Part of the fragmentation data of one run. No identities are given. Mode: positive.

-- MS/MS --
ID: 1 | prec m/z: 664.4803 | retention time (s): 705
n,Peak m/z,Relative intensity
1,115.0707,248
2,117.0868,459
3,157.1178,367
4,175.1283,755
5,186.1192,575
6,215.1419,318
7,215.1594,190
8,226.9475,376
9,233.1732,999
10,273.1842,256
11,291.2143,434
12,313.1966,357
13,331.2069,151
14,337.1022,187
15,351.2218,220
16,380.2400,163
17,389.2479,620
18,390.2650,169
19,418.2856,162
20,447.2909,677
21,467.3068,191
22,496.8304,165
23,503.3187,230
24,505.3338,297
25,506.3344,154
26,563.3748,474
27,564.3776,350
28,621.4106,389

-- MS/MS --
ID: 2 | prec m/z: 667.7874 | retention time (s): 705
n,Peak m/z,Relative intensity
1,115.0709,292
2,117.0863,421
3,133.0815,146
4,157.1176,231
5,175.1286,269
6,186.1209,267
7,226.9476,259
8,233.1734,481
9,273.1858,130
10,291.2138,128
11,302.2015,132
12,353.0695,146
13,365.1320,123
14,380.2415,223
15,389.2512,383
16,409.2626,255
17,438.2882,271
18,447.2891,361
19,487.3185,156
20,496.3222,141
21,503.3193,191
22,505.3281,275
23,506.3346,154
24,525.8452,131
25,563.3716,252
26,621.4182,347
27,622.4304,158
28,667.7861,999

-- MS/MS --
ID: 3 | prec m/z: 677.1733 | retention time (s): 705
n,Peak m/z,Relative intensity
1,117.0874,35
2,157.1183,22
3,175.1271,36
4,233.1716,51
5,291.2128,24
6,337.1021,439
7,338.1047,76
8,365.1330,999
9,366.1379,112
10,549.3554,21

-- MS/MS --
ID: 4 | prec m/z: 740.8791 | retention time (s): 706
n,Peak m/z,Relative intensity
1,115.0713,241
2,117.0860,677
3,133.0801,117
4,157.1209,399
5,175.1288,999
6,179.1099,125
7,186.1202,137
8,197.1141,131
9,215.1608,180
10,226.9497,155
11,233.1698,668
12,244.1597,199
13,255.1555,134
14,277.2011,111
15,291.2123,384
16,419.2612,166
17,449.2666,108
18,467.3123,112
19,477.3107,179
20,486.3322,111
21,547.3509,116
22,553.8690,118
23,565.3607,184
24,579.3652,113
25,613.4212,109
26,679.4538,186
27,709.4636,123
28,737.5075,199

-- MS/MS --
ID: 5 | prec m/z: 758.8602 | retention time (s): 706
n,Peak m/z,Relative intensity
1,99.0751,378
2,108.0824,195
3,115.0710,254
4,117.0866,722
5,157.1201,548
6,175.1301,999
7,186.1199,332
8,215.1400,286
9,233.1725,873
10,234.1779,194
11,244.1657,266
12,273.1866,190
13,291.2158,365
14,313.1990,155
15,371.2408,213
16,377.2096,176
17,389.2536,294
18,432.7666,166
19,438.2966,165
20,445.2313,300
21,447.2923,344
22,467.3075,166
23,496.3229,168
24,505.3336,330
25,563.3726,282
26,621.4265,284
27,679.4653,230
28,737.5103,226

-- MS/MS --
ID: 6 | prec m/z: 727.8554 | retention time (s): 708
n,Peak m/z,Relative intensity
1,115.0720,135
2,117.0855,295
3,133.0818,183
4,175.1289,999
5,193.1375,103
6,215.1464,134
7,233.1723,486
8,234.1751,126
9,244.1666,114
10,248.2074,111
11,291.2098,148
12,337.1050,155
13,353.2404,115
14,375.2317,161
15,409.7675,163
16,411.2498,102
17,447.2914,239
18,453.2890,183
19,491.3141,136
20,496.3082,117
21,563.3708,122
22,603.9158,121
23,619.3983,150
24,621.4227,115
25,637.4205,148
26,651.4238,108
27,679.4610,104
28,726.2125,115

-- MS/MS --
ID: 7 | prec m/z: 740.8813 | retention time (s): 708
n,Peak m/z,Relative intensity
1,115.0717,298
2,117.0869,999
3,157.1196,557
4,166.1224,163
5,175.1281,833
6,177.1132,135
7,233.1719,648
8,252.1656,127
9,255.1594,136
10,273.1991,146
11,291.2167,255
12,293.2050,162
13,349.2564,245
14,371.2369,133
15,409.2646,160
16,446.2784,126
17,447.2937,144
18,449.2702,130
19,505.3302,218
20,540.3531,139
21,621.4223,229
22,623.3911,226
23,651.4247,224
24,652.4241,126
25,679.4636,147
26,680.4675,157
27,681.4296,136
28,737.4955,243

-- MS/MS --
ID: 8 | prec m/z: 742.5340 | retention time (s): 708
n,Peak m/z,Relative intensity
1,115.0715,234
2,117.0865,661
3,137.1024,221
4,157.1200,999
5,159.1358,182
6,175.1304,963
7,176.1309,201
8,215.1613,274
9,216.1320,191
10,226.9502,193
11,229.1386,150
12,233.1716,839
13,291.2158,590
14,293.1941,185
15,331.2474,175
16,381.2397,179
17,407.2994,199
18,410.2790,163
19,446.2870,240
20,447.2913,202
21,505.3423,153
22,507.3121,221
23,563.3788,203
24,565.3547,250
25,621.4193,307
26,680.4784,150
27,709.4631,211
28,737.4968,157

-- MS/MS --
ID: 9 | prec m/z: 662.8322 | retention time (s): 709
n,Peak m/z,Relative intensity
1,115.0708,373
2,117.0878,766
3,157.1178,485
4,159.1331,164
5,175.1303,856
6,186.1210,636
7,226.9505,202
8,233.1729,999
9,234.1759,235
10,251.1851,233
11,291.2177,400
12,331.2125,181
13,349.2544,161
14,367.2661,160
15,389.2512,736
16,425.3144,166
17,438.2892,233
18,438.7821,166
19,447.2914,507
20,495.3159,212
21,496.3316,194
22,505.3354,803
23,506.3368,211
24,525.3536,206
25,563.3759,423
26,564.3799,234
27,621.4169,481
28,622.4225,276

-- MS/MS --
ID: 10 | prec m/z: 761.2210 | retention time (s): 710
n,Peak m/z,Relative intensity
1,99.0785,268
2,115.0717,344
3,117.0870,588
4,157.1199,712
5,159.1362,319
6,175.1302,902
7,186.1198,452
8,197.1134,250
9,215.1441,395
10,233.1716,999
11,244.1632,266
12,255.1556,262
13,273.1842,528
14,291.2140,316
15,380.2425,317
16,389.2457,630
17,438.2839,267
18,445.2333,443
19,447.2899,569
20,467.3085,285
21,496.3326,344
22,505.3315,496
23,525.3458,264
24,563.3717,303
25,621.4189,308
26,679.4603,544
27,737.5011,433
28,738.5062,230

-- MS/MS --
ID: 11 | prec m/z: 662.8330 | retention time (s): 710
n,Peak m/z,Relative intensity
1,99.0756,204
2,115.0705,384
3,117.0882,995
4,157.1190,666
5,175.1297,739
6,186.1210,508
7,206.1350,233
8,215.1431,361
9,226.9475,231
10,233.1732,999
11,244.1612,209
12,291.2177,349
13,331.2153,210
14,337.1058,215
15,349.2555,267
16,351.2244,197
17,371.2386,220
18,380.2470,296
19,389.2485,635
20,438.2844,264
21,447.2907,741
22,467.3032,247
23,505.3326,973
24,506.3342,214
25,525.3519,204
26,563.3754,753
27,564.3815,229
28,621.4274,540

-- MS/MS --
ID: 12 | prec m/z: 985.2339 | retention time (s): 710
n,Peak m/z,Relative intensity
1,83.0806,243
2,115.0750,365
3,117.0867,566
4,157.1166,339
5,175.1297,999
6,186.1216,233
7,215.1351,230
8,233.1722,816
9,235.1524,304
10,242.1848,280
11,291.2178,322
12,299.7237,311
13,329.2496,227
14,331.2253,262
15,337.0917,215
16,360.2496,264
17,368.2766,317
18,389.2528,284
19,447.2888,299
20,505.3386,367
21,563.3820,271
22,679.4725,233
23,737.5033,542
24,795.5465,270
25,848.6387,262
26,911.6321,253
27,978.6869,258
28,985.2407,658

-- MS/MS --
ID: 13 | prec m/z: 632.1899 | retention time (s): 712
n,Peak m/z,Relative intensity
1,101.0901,104
2,117.0859,259
3,133.0816,106
4,157.1186,198
5,175.1283,211
6,226.9491,999
7,233.1720,241
8,253.1570,102
9,259.1685,112
10,291.2173,147
11,319.2161,112
12,338.1152,112
13,362.9323,152
14,387.9036,114
15,430.0750,98
16,436.2707,102
17,438.2876,119
18,463.2872,116
19,467.3141,182
20,470.9894,113
21,477.3100,101
22,505.3354,148
23,521.3247,96
24,524.3018,164
25,598.8687,99
26,601.4133,108
27,621.4175,114
28,623.4036,120

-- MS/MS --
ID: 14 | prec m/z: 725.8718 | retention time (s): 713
n,Peak m/z,Relative intensity
1,101.0920,166
2,108.0854,139
3,115.0722,331
4,117.0883,910
5,133.0853,156
6,157.1184,196
7,175.1299,999
8,191.1284,147
9,233.1734,803
10,234.1741,149
11,267.1772,247
12,272.1784,145
13,273.1891,182
14,291.2173,379
15,389.2526,142
16,405.2471,218
17,423.2993,130
18,447.2915,174
19,456.3123,133
20,465.3548,151
21,563.3731,157
22,579.3721,132
23,621.4232,202
24,637.4086,256
25,651.4300,131
26,679.4591,173
27,680.4574,195
28,695.4613,137

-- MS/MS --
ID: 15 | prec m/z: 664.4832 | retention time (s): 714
n,Peak m/z,Relative intensity
1,115.0718,382
2,117.0869,956
3,157.1174,493
4,166.1245,299
5,175.1304,862
6,186.1217,672
7,215.1408,252
8,226.9481,227
9,233.1724,999
10,244.1637,425
11,291.2140,188
12,302.2072,207
13,313.1963,339
14,331.2099,252
15,380.2431,288
16,389.2484,677
17,409.2661,461
18,425.3123,183
19,438.2894,205
20,447.2921,991
21,448.2944,231
22,467.3045,337
23,496.3271,408
24,505.3322,890
25,506.3398,209
26,563.3776,730
27,621.4176,738
28,622.4226,313

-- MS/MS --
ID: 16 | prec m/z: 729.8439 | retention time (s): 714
n,Peak m/z,Relative intensity
1,101.0910,235
2,115.0734,581
3,117.0855,592
4,157.1170,745
5,166.1240,422
6,175.1280,999
7,186.1208,377
8,206.1349,237
9,215.1419,321
10,233.1715,680
11,267.1761,240
12,291.2156,459
13,389.2544,262
14,405.2451,360
15,433.2754,251
16,446.2826,312
17,447.2883,432
18,453.2869,270
19,475.3068,277
20,505.3330,414
21,521.3328,273
22,561.3622,240
23,563.3769,297
24,579.3705,378
25,621.4244,250
26,637.4099,459
27,679.4522,342
28,695.4503,247

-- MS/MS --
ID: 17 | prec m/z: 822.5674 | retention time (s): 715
n,Peak m/z,Relative intensity
1,101.0965,178
2,115.0698,161
3,117.0863,825
4,151.0948,157
5,157.1201,762
6,175.1291,999
7,195.1474,261
8,206.1331,180
9,233.1723,463
10,244.1606,331
11,253.1496,175
12,271.2098,165
13,293.7133,147
14,325.2115,266
15,441.3010,165
16,521.3275,179
17,533.8412,166
18,535.3660,152
19,554.3583,186
20,607.3995,152
21,680.4754,174
22,737.5000,168
23,739.4743,152
24,753.4932,180
25,767.4995,176
26,802.8753,178
27,820.2715,159
28,820.5691,234

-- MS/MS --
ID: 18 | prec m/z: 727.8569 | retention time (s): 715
n,Peak m/z,Relative intensity
1,87.0392,277
2,99.0772,286
3,115.0716,218
4,117.0882,996
5,133.0792,193
6,157.1194,363
7,158.1234,184
8,159.1331,188
9,175.1299,882
10,191.1209,188
11,233.1738,999
12,244.1602,187
13,291.2146,422
14,349.2552,190
15,389.2479,251
16,447.2954,279
17,463.2839,463
18,465.3392,202
19,475.3032,219
20,503.3189,228
21,505.3329,322
22,521.3258,190
23,563.3708,278
24,621.4189,318
25,679.4593,427
26,680.4695,225
27,695.4534,212
28,723.4902,188

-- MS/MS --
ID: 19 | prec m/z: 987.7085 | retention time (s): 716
n,Peak m/z,Relative intensity
1,101.0919,100
2,117.0882,229
3,157.1206,226
4,175.1273,278
5,176.1324,159
6,186.1177,85
7,215.1418,369
8,233.1690,226
9,244.1642,218
10,270.7092,90
11,273.1923,93
12,291.2202,116
13,302.2097,107
14,331.2271,325
15,349.2566,133
16,389.2596,159
17,473.8555,87
18,476.8223,89
19,505.3380,168
20,541.4080,85
21,563.3857,122
22,621.4268,180
23,679.4590,273
24,795.5402,144
25,984.7219,359
26,985.2241,378
27,985.7423,240
28,987.7095,999

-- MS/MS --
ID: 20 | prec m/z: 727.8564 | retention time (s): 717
n,Peak m/z,Relative intensity
1,87.0405,122
2,99.0767,223
3,115.0718,196
4,117.0861,999
5,157.1195,326
6,166.1233,171
7,175.1301,737
8,186.1195,143
9,197.1101,156
10,215.1454,151
11,233.1720,493
12,273.1849,195
13,291.2153,122
14,331.2274,114
15,349.2520,111
16,388.2390,108
17,389.2462,158
18,405.2459,156
19,419.2534,113
20,447.2852,193
21,463.2877,148
22,505.3331,162
23,521.3179,167
24,563.3721,124
25,579.3708,138
26,593.3830,158
27,621.4158,246
28,637.4173,172

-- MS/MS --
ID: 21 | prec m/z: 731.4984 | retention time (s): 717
n,Peak m/z,Relative intensity
1,115.0703,308
2,117.0885,517
3,157.1189,441
4,158.1222,325
5,159.1373,222
6,175.1292,806
7,186.1189,519
8,215.1631,216
9,226.9517,268
10,233.1722,928
11,273.1807,335
12,291.2135,242
13,313.1935,396
14,347.1992,286
15,359.2209,266
16,388.2415,272
17,389.2504,545
18,405.2473,262
19,417.2639,224
20,447.2893,280
21,475.2982,225
22,505.3321,377
23,564.3727,276
24,621.4145,245
25,622.4194,345
26,679.4658,231
27,695.4553,256
28,731.4941,999

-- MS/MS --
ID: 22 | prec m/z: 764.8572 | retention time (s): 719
n,Peak m/z,Relative intensity
1,99.0778,371
2,117.0859,599
3,157.1195,763
4,175.1288,757
5,186.1257,493
6,215.1430,367
7,226.9505,414
8,233.1711,490
9,380.2423,333
10,389.2482,359
11,409.2652,400
12,429.2778,329
13,438.2900,497
14,447.2907,660
15,467.3131,321
16,496.3308,294
17,505.3365,444
18,525.3525,428
19,554.3691,544
20,554.8643,433
21,563.3829,264
22,583.3931,266
23,621.4246,489
24,680.4691,345
25,737.5100,710
26,738.5057,316
27,760.8469,387
28,764.8676,999

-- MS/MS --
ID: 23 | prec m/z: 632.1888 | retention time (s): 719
n,Peak m/z,Relative intensity
1,99.0778,135
2,117.0873,151
3,157.1182,191
4,175.1261,222
5,214.1369,104
6,226.9473,999
7,233.1730,139
8,244.1604,116
9,313.1967,106
10,337.1040,127
11,350.3823,110
12,362.9309,178
13,365.1346,108
14,389.2385,102
15,411.2028,114
16,424.2712,117
17,436.2921,116
18,439.2707,130
19,440.2674,104
20,447.2917,185
21,461.7976,115
22,463.2101,106
23,474.2947,121
24,554.3610,119
25,624.4059,108
26,628.4213,149
27,629.4428,178
28,629.5574,118

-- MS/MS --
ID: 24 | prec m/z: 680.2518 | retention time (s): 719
n,Peak m/z,Relative intensity
1,117.0873,29
2,175.1292,27
3,337.1020,482
4,338.1056,104
5,365.1341,999
6,366.1369,250
7,367.1398,38

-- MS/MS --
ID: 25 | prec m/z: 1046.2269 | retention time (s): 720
n,Peak m/z,Relative intensity
1,233.1676,41
2,238.1646,40
3,249.1151,42
4,301.0261,82
5,311.1433,46
6,339.0320,45
7,382.1903,44
8,466.8325,63
9,513.3940,113
10,514.3976,120
11,517.8746,40
12,550.7993,50
13,551.8820,48
14,557.4324,46
15,558.4413,72
16,648.3099,48
17,658.5816,69
18,702.8701,58
19,749.8613,62
20,760.5005,44
21,772.8786,40
22,810.0188,47
23,847.8049,49
24,908.7699,42
25,954.6692,57
26,1027.8875,49
27,1036.7864,42
28,1046.2291,999

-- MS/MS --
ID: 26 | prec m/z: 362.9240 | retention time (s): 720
n,Peak m/z,Relative intensity
1,90.9768,132
2,105.0298,999
3,106.0302,63
4,107.0346,90
5,134.1203,99
6,149.0168,81
7,158.0161,58
8,159.9657,81
9,163.0716,344
10,198.0266,51
11,276.0936,63
12,319.1700,55
13,320.1526,66

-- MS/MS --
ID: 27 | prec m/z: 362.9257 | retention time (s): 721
n,Peak m/z,Relative intensity
1,90.9722,84
2,105.0289,999
3,106.0353,68
4,163.0735,227
5,226.9457,99

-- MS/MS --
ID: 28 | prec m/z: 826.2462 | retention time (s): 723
n,Peak m/z,Relative intensity
1,99.0782,236
2,115.0712,400
3,117.0864,322
4,133.0816,247
5,157.1194,235
6,175.1329,361
7,215.1649,166
8,233.1706,402
9,273.1787,141
10,288.1910,125
11,291.2157,214
12,313.1984,141
13,371.2425,148
14,405.2553,131
15,420.8796,145
16,511.3336,137
17,556.8502,207
18,563.3831,169
19,620.4152,128
20,710.5401,126
21,737.4930,131
22,762.5355,126
23,823.5554,497
24,823.8882,999
25,823.9533,138
26,824.1470,153
27,824.2194,364
28,824.5541,265

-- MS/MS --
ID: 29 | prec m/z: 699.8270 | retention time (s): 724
n,Peak m/z,Relative intensity
1,99.0757,287
2,117.0879,742
3,133.0833,145
4,157.1174,373
5,175.1287,916
6,195.1458,172
7,226.9531,322
8,233.1739,999
9,291.2167,231
10,295.1999,194
11,318.8908,163
12,337.0998,241
13,341.2097,194
14,362.9327,296
15,389.2515,379
16,399.2716,154
17,430.9118,252
18,433.2731,180
19,438.2924,244
20,447.2944,238
21,460.3047,228
22,466.8221,205
23,505.3338,162
24,518.3438,162
25,563.3799,311
26,607.4019,226
27,612.4194,232
28,697.1445,167

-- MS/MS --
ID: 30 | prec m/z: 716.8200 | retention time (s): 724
n,Peak m/z,Relative intensity
1,99.0746,190
2,115.0700,163
3,117.0881,387
4,157.1178,406
5,172.1048,350
6,175.1291,357
7,186.1222,450
8,206.1357,191
9,233.1726,416
10,263.1872,189
11,291.2121,343
12,389.2495,168
13,395.2559,162
14,419.2565,273
15,438.2902,189
16,447.2901,300
17,453.2927,312
18,477.2993,240
19,482.3146,363
20,496.3182,161
21,505.3275,402
22,525.3488,248
23,536.3427,178
24,621.4182,293
25,651.4315,348
26,679.4649,280
27,709.4828,232
28,716.8190,999

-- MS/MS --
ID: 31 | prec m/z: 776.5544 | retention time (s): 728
n,Peak m/z,Relative intensity
1,99.0756,294
2,115.0697,421
3,117.0875,999
4,157.1208,347
5,175.1277,567
6,176.1336,267
7,191.1243,182
8,195.1444,144
9,214.1351,154
10,226.9485,412
11,233.1724,586
12,281.8492,172
13,291.2096,332
14,313.1913,181
15,325.2149,141
16,383.2587,152
17,389.2464,280
18,433.2765,166
19,481.3000,138
20,503.3113,172
21,505.3379,262
22,545.3687,158
23,549.3588,148
24,576.8712,163
25,608.4229,137
26,613.4009,166
27,679.4557,148
28,767.5069,140

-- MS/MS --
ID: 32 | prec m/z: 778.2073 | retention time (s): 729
n,Peak m/z,Relative intensity
1,99.0756,172
2,115.0713,446
3,117.0866,246
4,157.1184,460
5,159.1337,215
6,173.1147,170
7,175.1293,999
8,177.1107,147
9,186.1206,190
10,215.1605,232
11,226.9469,181
12,233.1697,517
13,273.2097,162
14,282.2058,162
15,291.2068,171
16,302.2074,211
17,324.2248,138
18,365.2805,129
19,379.2330,169
20,382.2595,158
21,475.2983,124
22,477.3065,140
23,593.3827,136
24,651.4354,158
25,666.4462,129
26,681.9796,133
27,725.4745,191
28,776.5268,135

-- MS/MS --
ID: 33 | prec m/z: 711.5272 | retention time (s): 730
n,Peak m/z,Relative intensity
1,115.0723,295
2,117.0882,469
3,157.1184,292
4,175.1308,999
5,186.1218,284
6,233.1725,842
7,235.1563,195
8,291.2131,261
9,337.1036,181
10,365.1343,719
11,366.1375,974
12,367.1388,209
13,389.2414,268
14,419.2574,344
15,424.2710,200
16,438.2836,206
17,447.2879,306
18,453.2896,197
19,467.3039,198
20,477.2959,166
21,505.3305,243
22,535.3432,298
23,563.3744,306
24,593.3889,317
25,621.4131,233
26,651.4354,264
27,679.4525,261
28,709.4576,271

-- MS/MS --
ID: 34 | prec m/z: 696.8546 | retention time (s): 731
n,Peak m/z,Relative intensity
1,108.0802,370
2,115.0693,383
3,117.0871,724
4,157.1197,432
5,159.1317,246
6,175.1297,999
7,186.1208,303
8,226.9514,319
9,233.1717,935
10,244.1652,277
11,302.2000,372
12,313.1888,257
13,365.1354,354
14,373.2362,234
15,375.2341,538
16,380.2429,314
17,389.2502,496
18,433.2746,365
19,447.2908,494
20,460.3061,319
21,491.3248,272
22,505.3350,570
23,549.3574,332
24,563.3716,287
25,607.3993,270
26,621.4141,315
27,665.4407,227
28,679.4625,749

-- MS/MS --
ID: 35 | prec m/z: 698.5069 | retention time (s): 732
n,Peak m/z,Relative intensity
1,115.0710,242
2,117.0877,746
3,157.1192,244
4,175.1302,999
5,186.1202,253
6,197.1108,202
7,208.1337,149
8,215.1617,165
9,233.1737,901
10,277.2014,208
11,291.2176,265
12,371.2354,193
13,375.2356,340
14,380.2421,178
15,389.2484,226
16,409.2749,155
17,431.2722,347
18,433.2816,182
19,438.2839,235
20,447.2898,265
21,467.3084,151
22,489.3151,284
23,505.3368,159
24,525.3521,169
25,563.3822,326
26,621.4255,149
27,665.4387,272
28,679.4596,308

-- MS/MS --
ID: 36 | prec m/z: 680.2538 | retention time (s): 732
n,Peak m/z,Relative intensity
1,175.1289,21
2,337.1035,389
3,338.1069,86
4,339.1057,22
5,365.1349,999
6,366.1387,205
7,367.1386,42

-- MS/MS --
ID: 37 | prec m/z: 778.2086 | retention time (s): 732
n,Peak m/z,Relative intensity
1,99.0749,266
2,115.0723,168
3,117.0880,399
4,137.1057,148
5,147.1000,147
6,157.1174,347
7,175.1302,999
8,186.1225,156
9,226.9481,187
10,233.1718,631
11,234.1746,283
12,235.1578,162
13,237.1546,153
14,244.1618,174
15,255.1538,185
16,264.1845,144
17,267.1670,144
18,273.1889,161
19,291.2148,159
20,349.2653,159
21,431.2718,144
22,438.2861,208
23,467.3071,142
24,505.3416,166
25,667.4208,209
26,679.4579,202
27,723.5020,140
28,767.5109,187

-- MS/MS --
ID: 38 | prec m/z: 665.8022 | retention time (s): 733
n,Peak m/z,Relative intensity
1,117.0879,999
2,157.1186,433
3,175.1309,711
4,186.1196,261
5,197.1099,387
6,226.9499,752
7,233.1730,352
8,291.2143,402
9,302.1996,267
10,313.1971,286
11,331.2067,195
12,337.1050,413
13,362.9278,257
14,371.2442,215
15,381.2529,219
16,389.2482,445
17,409.2654,219
18,425.3096,241
19,429.2858,233
20,438.2942,280
21,447.2892,519
22,487.3175,280
23,496.8326,339
24,505.3305,414
25,554.3663,256
26,563.3778,572
27,621.4152,513
28,649.4353,208

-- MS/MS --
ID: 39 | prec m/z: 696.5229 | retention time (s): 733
n,Peak m/z,Relative intensity
1,115.0718,418
2,117.0857,630
3,157.1212,315
4,175.1291,999
5,186.1216,346
6,215.1460,195
7,233.1734,801
8,234.1759,313
9,291.2165,204
10,295.1992,197
11,375.2336,364
12,389.2487,244
13,402.2530,216
14,407.2977,198
15,409.7594,199
16,433.2804,471
17,447.2936,270
18,460.3011,241
19,467.3145,243
20,491.3242,257
21,505.3311,293
22,549.3619,210
23,563.3797,332
24,607.4005,288
25,621.4161,322
26,665.4356,358
27,666.4537,236
28,679.4614,403

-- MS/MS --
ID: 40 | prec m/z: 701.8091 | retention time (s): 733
n,Peak m/z,Relative intensity
1,99.0769,346
2,115.0713,159
3,117.0876,679
4,157.1183,257
5,175.1290,283
6,186.1199,236
7,226.9489,438
8,233.1733,308
9,234.1729,130
10,362.9235,311
11,375.2349,134
12,380.2459,156
13,389.2517,237
14,430.9128,202
15,431.2854,222
16,433.2799,257
17,438.2939,127
18,447.2916,175
19,460.2988,220
20,467.3130,197
21,491.3147,188
22,505.3344,265
23,518.3368,173
24,549.3580,160
25,563.3681,200
26,607.4067,131
27,665.4478,159
28,701.8111,999

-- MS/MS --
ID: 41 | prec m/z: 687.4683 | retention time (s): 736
n,Peak m/z,Relative intensity
1,117.0878,761
2,175.1311,878
3,186.1246,380
4,206.1361,190
5,233.1721,822
6,234.1771,224
7,244.1624,193
8,255.1541,301
9,273.1884,255
10,291.2122,224
11,380.2397,205
12,409.2633,359
13,438.2904,342
14,439.2999,183
15,447.2907,612
16,448.2937,250
17,467.3072,261
18,467.8147,242
19,496.3203,230
20,505.3344,282
21,506.3379,186
22,563.3758,398
23,564.3723,233
24,621.4286,236
25,622.4109,205
26,679.4600,473
27,680.4559,233
28,687.4611,999

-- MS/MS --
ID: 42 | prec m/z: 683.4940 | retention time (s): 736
n,Peak m/z,Relative intensity
1,115.0724,102
2,117.0877,223
3,157.1169,219
4,175.1309,231
5,186.1227,134
6,233.1723,436
7,244.1632,127
8,273.1815,192
9,291.2169,166
10,302.2114,81
11,313.1935,100
12,337.0990,371
13,338.1064,473
14,339.1104,162
15,365.1326,926
16,366.1364,999
17,367.1421,181
18,380.2436,91
19,389.2512,192
20,447.2893,171
21,496.3286,91
22,505.3284,336
23,563.3829,227
24,621.4186,242
25,622.4185,90
26,677.4459,80
27,679.4620,175
28,680.4566,102

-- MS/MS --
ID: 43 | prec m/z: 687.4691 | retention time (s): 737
n,Peak m/z,Relative intensity
1,117.0875,356
2,157.1193,322
3,175.1283,458
4,186.1209,314
5,233.1722,368
6,291.2098,173
7,292.2164,157
8,331.2023,137
9,351.2295,134
10,371.2424,131
11,380.2451,327
12,389.2471,383
13,437.2826,135
14,438.2868,337
15,438.7817,212
16,447.2903,534
17,448.2942,144
18,467.3081,204
19,467.8087,146
20,496.3311,147
21,505.3310,288
22,554.3643,257
23,563.3749,218
24,564.3806,154
25,621.4164,311
26,679.4619,282
27,680.4696,182
28,687.4689,999

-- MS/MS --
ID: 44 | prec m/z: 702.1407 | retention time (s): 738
n,Peak m/z,Relative intensity
1,115.0738,167
2,117.0879,270
3,157.1182,201
4,175.1274,288
5,186.1229,192
6,226.9469,227
7,233.1731,431
8,244.1625,262
9,291.2130,179
10,375.2384,164
11,380.2440,220
12,389.2510,336
13,402.2580,188
14,409.2643,160
15,430.9093,207
16,431.2748,382
17,447.2912,205
18,489.3212,194
19,489.8165,181
20,491.3191,194
21,496.8297,174
22,505.3294,242
23,563.3765,249
24,564.3812,158
25,665.4340,166
26,679.4609,299
27,680.4612,156
28,702.1425,999

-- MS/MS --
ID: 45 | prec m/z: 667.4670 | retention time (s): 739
n,Peak m/z,Relative intensity
1,117.0861,533
2,133.0808,240
3,157.1143,214
4,173.1101,162
5,175.1290,722
6,215.1575,179
7,216.9238,283
8,226.9486,999
9,233.1765,240
10,291.2127,283
11,331.2059,133
12,337.1002,348
13,362.9181,313
14,365.1313,152
15,371.2325,135
16,389.2474,242
17,393.2092,189
18,409.7690,188
19,428.2799,145
20,476.3046,147
21,481.2707,160
22,505.3346,174
23,506.3230,142
24,518.8447,133
25,563.3971,149
26,565.3740,204
27,595.3807,229
28,642.4052,160

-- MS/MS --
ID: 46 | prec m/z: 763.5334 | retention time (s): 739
n,Peak m/z,Relative intensity
1,115.0718,338
2,117.0870,654
3,157.1172,277
4,159.1350,209
5,175.1305,999
6,186.1207,280
7,197.1106,169
8,206.1372,162
9,215.1382,202
10,226.9474,162
11,233.1734,717
12,244.1691,188
13,291.2137,300
14,302.2003,189
15,389.2559,253
16,409.2637,212
17,447.2900,460
18,467.3074,240
19,496.8275,179
20,505.3364,412
21,525.3539,166
22,525.8529,164
23,563.3713,285
24,564.3778,207
25,621.4141,421
26,622.4289,166
27,679.4575,328
28,737.5012,281

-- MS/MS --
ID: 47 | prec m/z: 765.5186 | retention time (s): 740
n,Peak m/z,Relative intensity
1,99.0758,366
2,117.0868,561
3,157.1185,722
4,175.1276,612
5,186.1216,299
6,197.1172,228
7,215.1506,369
8,226.9472,451
9,229.1355,321
10,233.1716,638
11,313.1919,307
12,380.7428,275
13,438.2898,267
14,447.2920,585
15,467.3023,447
16,496.3212,343
17,505.3319,270
18,525.8481,357
19,563.3778,266
20,621.4230,307
21,623.3920,234
22,679.4683,311
23,680.4590,309
24,737.4950,330
25,738.5031,293
26,763.2095,255
27,763.8614,309
28,765.5163,999

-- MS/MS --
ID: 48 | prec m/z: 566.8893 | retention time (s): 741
n,Peak m/z,Relative intensity
1,90.9713,54
2,158.9609,230
3,217.0053,50
4,226.9484,999
5,226.9870,63
6,228.9578,81
7,249.8737,55
8,251.1245,118
9,253.1097,55
10,254.0371,53
11,255.1543,51
12,260.9475,47
13,264.9992,64
14,281.2967,67
15,282.2481,53
16,311.2991,54
17,320.8578,55
18,326.2797,48
19,327.3354,121
20,337.1007,149
21,338.1109,58
22,362.9166,225
23,365.1303,70
24,366.1483,73
25,409.7530,60
26,430.0451,55
27,436.2064,70
28,463.3148,53

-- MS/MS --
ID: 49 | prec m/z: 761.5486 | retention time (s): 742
n,Peak m/z,Relative intensity
1,87.0392,219
2,99.0762,428
3,108.0810,233
4,115.0723,490
5,117.0871,856
6,133.0817,300
7,157.1191,999
8,175.1295,940
9,186.1222,552
10,215.1410,235
11,215.1623,289
12,216.1302,236
13,233.1725,871
14,244.1647,441
15,273.2037,211
16,291.2170,465
17,389.2553,356
18,409.2752,354
19,438.2884,296
20,438.7876,332
21,445.2280,432
22,447.2874,409
23,467.3118,293
24,505.3327,392
25,563.3736,434
26,621.4186,542
27,679.4535,270
28,737.5042,334

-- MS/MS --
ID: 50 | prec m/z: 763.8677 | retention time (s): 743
n,Peak m/z,Relative intensity
1,99.0760,237
2,115.0705,158
3,117.0866,789
4,157.1194,565
5,175.1307,819
6,186.1214,472
7,215.1451,317
8,233.1715,999
9,234.1753,175
10,244.1625,244
11,273.1846,274
12,291.2133,427
13,349.2570,174
14,380.2405,249
15,389.2523,476
16,447.2914,381
17,448.3007,182
18,460.2970,160
19,463.2889,163
20,467.3187,182
21,505.3396,167
22,563.3751,384
23,621.4185,261
24,679.4615,326
25,680.4627,161
26,737.4994,355
27,738.4984,220
28,739.4848,175

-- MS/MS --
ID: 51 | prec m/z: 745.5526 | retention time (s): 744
n,Peak m/z,Relative intensity
1,115.0707,279
2,117.0874,463
3,157.1174,161
4,175.1291,999
5,186.1213,202
6,215.1594,270
7,226.9508,280
8,233.1712,666
9,233.8101,133
10,251.1874,131
11,252.1631,181
12,291.2127,299
13,292.2095,133
14,309.2244,142
15,361.2193,165
16,371.2455,140
17,389.2505,149
18,389.2704,143
19,447.2863,199
20,504.3157,133
21,505.3330,205
22,521.3392,157
23,525.3484,131
24,562.3613,153
25,579.3666,239
26,621.4143,238
27,679.4604,161
28,680.4594,144

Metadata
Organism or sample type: Mus musculus
Instrument: maXis
Strain: C57BL/6NHsd
Material: feces
Dataset: Letrozole Treated Mice Fecal Metabolome
